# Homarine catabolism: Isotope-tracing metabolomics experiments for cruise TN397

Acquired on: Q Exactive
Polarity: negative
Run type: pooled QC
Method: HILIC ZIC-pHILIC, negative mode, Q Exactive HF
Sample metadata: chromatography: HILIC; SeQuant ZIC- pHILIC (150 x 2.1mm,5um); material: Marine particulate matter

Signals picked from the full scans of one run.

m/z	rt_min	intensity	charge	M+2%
173.0462	6.37	1.3e5	-	-
137.0540	6.37	4.5e4	-	-
215.0094	6.39	4.3e4	-	-
115.0056	6.42	5.2e4	-	-
249.1777	6.43	4.3e4	-	-
159.0768	6.45	9.0e4	-	-
128.0343	6.46	3.3e5	-	-
251.0787	6.46	7.6e4	-	-
68.0242	6.46	6.7e4	-	-
97.0032	6.46	5.6e4	-	-
199.1699	6.46	5.3e4	-	-
63.9912	6.46	4.2e4	-	-
78.9177	6.48	5.4e4	-	-
61.0106	6.48	4.5e4	-	-
166.0617	6.49	7.9e4	-	-
158.0352	6.49	5.7e4	-	-
164.0571	6.49	5.0e4	-	-
77.9685	6.51	6.8e4	-	-
154.0614	6.52	8.5e4	-	-
213.0737	6.52	6.8e4	-	-
243.1000	6.52	5.2e4	-	-
176.0935	6.52	4.2e4	-	-
158.0546	6.52	4.2e4	-	-
97.0396	6.54	3.3e5	-	-
111.0189	6.57	4.9e5	-	-
61.0358	6.57	1.0e5	-	-
243.0622	6.58	2.6e5	-	-
61.0042	6.58	1.2e5	-	-
129.0547	6.58	4.5e4	-	-
147.0303	6.60	7.0e4	-	-
151.0505	6.60	5.5e4	-	-
129.0448	6.60	4.3e4	-	-
122.0349	6.61	4.7e5	1	-
202.0731	6.61	1.5e5	-	-
230.1047	6.61	6.2e4	-	-
187.0732	6.61	5.6e4	-	-
242.1045	6.61	4.6e4	-	-
205.0728	6.61	4.2e4	-	-
306.0583	6.63	1.0e5	-	-
110.0349	6.64	4.4e5	-	-
200.0572	6.66	5.0e4	-	-
125.0710	6.66	4.8e4	-	-
132.0194	6.66	4.2e4	-	-
137.9396	6.69	2.7e5	-	-
191.0570	6.69	8.7e4	-	-
169.0513	6.69	7.6e4	-	-
61.0092	6.69	5.5e4	-	-
123.0303	6.69	5.2e4	-	-
178.0727	6.69	5.2e4	-	-
160.0702	6.69	4.2e4	-	-
95.0240	6.71	4.1e5	-	-
238.1280	6.71	5.9e4	-	-
115.0058	6.72	4.5e4	-	-
84.0192	6.74	2.2e5	-	-
61.0045	6.74	1.8e5	-	-
179.0568	6.74	1.4e5	-	-
61.0267	6.74	9.9e4	-	-
201.0889	6.74	9.1e4	-	-
193.0727	6.74	8.3e4	-	-
119.0345	6.74	8.0e4	-	-
229.0843	6.74	6.0e4	-	-
112.0141	6.74	5.8e4	-	-
214.0800	6.74	5.5e4	-	-
108.0444	6.74	5.2e4	-	-
126.0299	6.75	7.4e4	-	-
199.1701	6.77	4.5e4	-	-
82.9598	6.78	6.4e4	-	-
76.9868	6.80	4.3e5	-	-
79.9561	6.80	3.3e5	-	-
106.9797	6.80	3.0e5	-	-
159.0292	6.80	1.5e5	-	-
369.0613	6.80	9.8e4	-	-
61.0269	6.80	9.6e4	-	-
143.0353	6.80	8.8e4	-	-
146.9725	6.80	6.6e4	-	-
96.0443	6.80	6.2e4	-	-
140.9852	6.80	5.1e4	-	-
125.9898	6.81	1.6e5	-	-
336.0799	6.81	9.9e4	-	-
93.0196	6.81	7.5e4	-	-
61.0430	6.81	6.4e4	-	-
228.0887	6.83	9.6e4	-	-
150.0300	6.83	9.3e4	-	-
137.0459	6.83	8.6e4	-	-
211.0734	6.83	8.4e4	-	-
96.0192	6.83	7.2e4	-	-
99.0553	6.83	6.9e4	-	-
100.0029	6.83	6.7e4	-	-
122.9747	6.83	6.5e4	-	-
112.0394	6.83	6.1e4	-	-
272.9723	6.83	5.7e4	-	-
87.0440	6.84	3.6e5	-	-
61.0359	6.84	9.7e4	-	-
61.2216	6.84	5.1e4	-	-
129.0548	6.84	4.3e4	-	-
61.0174	6.86	4.3e5	-	-
125.0710	6.90	8.2e4	-	-
103.0389	6.90	7.9e4	-	-
94.0035	6.90	7.7e4	-	-
146.0544	6.90	5.8e4	-	-
302.0010	6.92	5.4e4	-	-
210.0783	6.95	7.9e4	-	-
129.0377	6.96	3.6e5	-	-
155.0091	6.98	4.8e4	-	-
293.1764	6.99	6.8e4	-	-
135.0303	7.01	3.9e5	-	-
109.0050	7.01	7.4e4	-	-
115.0058	7.01	4.7e4	-	-
130.0401	7.02	3.9e5	-	-
116.0244	7.02	1.4e5	-	-
148.0430	7.02	1.1e5	-	-
174.0667	7.02	7.1e4	-	-
61.0268	7.04	8.3e4	-	-
149.0541	7.04	4.4e4	-	-
155.0012	7.06	4.9e4	-	-
196.0624	7.07	4.8e4	-	-
78.9657	7.10	5.8e4	-	-
139.0157	7.12	3.6e5	-	-
61.0079	7.12	5.3e4	-	-
235.9535	7.12	5.0e4	-	-
112.0142	7.13	4.9e4	-	-
101.0345	7.15	6.6e4	-	-
79.0290	7.16	6.7e4	-	-
140.9852	7.16	4.7e4	-	-
176.0572	7.16	4.2e4	-	-
76.9868	7.18	2.0e5	-	-
61.0362	7.18	9.0e4	-	-
239.1400	7.18	5.8e4	-	-
109.9409	7.18	5.0e4	-	-
199.1700	7.18	4.9e4	-	-
201.0887	7.18	4.5e4	-	-
114.0550	7.18	4.4e4	-	-
94.9307	7.18	4.4e4	-	-
115.0291	7.19	5.5e4	-	-
61.0175	7.21	3.3e5	-	-
119.0343	7.21	5.8e4	-	-
176.0824	7.21	4.8e4	-	-
137.9396	7.22	2.8e5	-	-
298.9569	7.22	1.6e5	-	-
108.0445	7.22	4.3e4	-	-
79.9562	7.24	1.8e5	-	-
135.9700	7.24	8.5e4	-	-
93.0447	7.24	4.6e4	-	-
123.5504	7.24	4.5e4	-	-
188.0573	7.25	6.1e4	-	-
196.0623	7.25	4.4e4	-	-
84.0192	7.28	1.5e5	-	-
68.0242	7.28	7.1e4	-	-
122.0714	7.28	5.4e4	-	-
99.0552	7.28	5.0e4	-	-
211.0733	7.28	4.6e4	-	-
76.9868	7.30	2.8e5	-	-
104.0243	7.30	1.0e5	-	-
152.0458	7.30	8.2e4	-	-
151.0505	7.30	8.1e4	-	-
84.0272	7.30	7.3e4	-	-
139.0616	7.30	6.7e4	-	-
146.0544	7.30	6.1e4	-	-
139.9372	7.30	5.7e4	-	-
178.0615	7.30	5.5e4	-	-
96.0444	7.30	5.1e4	-	-
191.0568	7.30	4.8e4	-	-
115.0058	7.30	4.7e4	-	-
126.0299	7.30	4.4e4	-	-
61.2216	7.31	4.6e4	-	-
171.1383	7.31	4.3e4	-	-
61.0025	7.33	1.7e5	-	-
471.9438	7.33	8.0e4	-	-
61.0099	7.33	6.9e4	-	-
226.0834	7.33	5.8e4	-	-
158.0716	7.33	4.8e4	-	-
170.9962	7.34	9.8e4	-	-
61.0268	7.36	5.8e4	-	-
83.0433	7.36	5.5e4	-	-
137.0541	7.36	4.6e4	-	-
213.0889	7.39	4.3e4	-	-
81.0447	7.41	5.4e5	-	-
136.0507	7.41	5.2e5	-	-
66.0085	7.41	4.6e5	-	-
163.0618	7.41	3.6e5	-	-
125.0346	7.41	1.8e5	-	-
137.0460	7.41	9.7e4	-	-
179.0567	7.41	8.0e4	-	-
85.0396	7.41	7.1e4	-	-
112.0394	7.41	7.0e4	-	-
112.0506	7.41	6.6e4	-	-
193.0725	7.41	4.7e4	-	-
96.9763	7.42	4.1e5	-	-
109.0509	7.42	5.4e4	-	-
68.0242	7.42	5.3e4	-	-
115.0503	7.42	4.9e4	-	-
61.0271	7.44	1.1e5	-	-
146.0451	7.44	7.0e4	-	-
302.0010	7.44	6.1e4	-	-
85.0032	7.44	4.3e4	-	-
214.0801	7.45	6.4e4	-	-
225.0892	7.45	6.2e4	-	-
110.0237	7.45	5.7e4	-	-
80.9156	7.47	4.6e5	-	-
61.0367	7.47	7.4e4	-	-
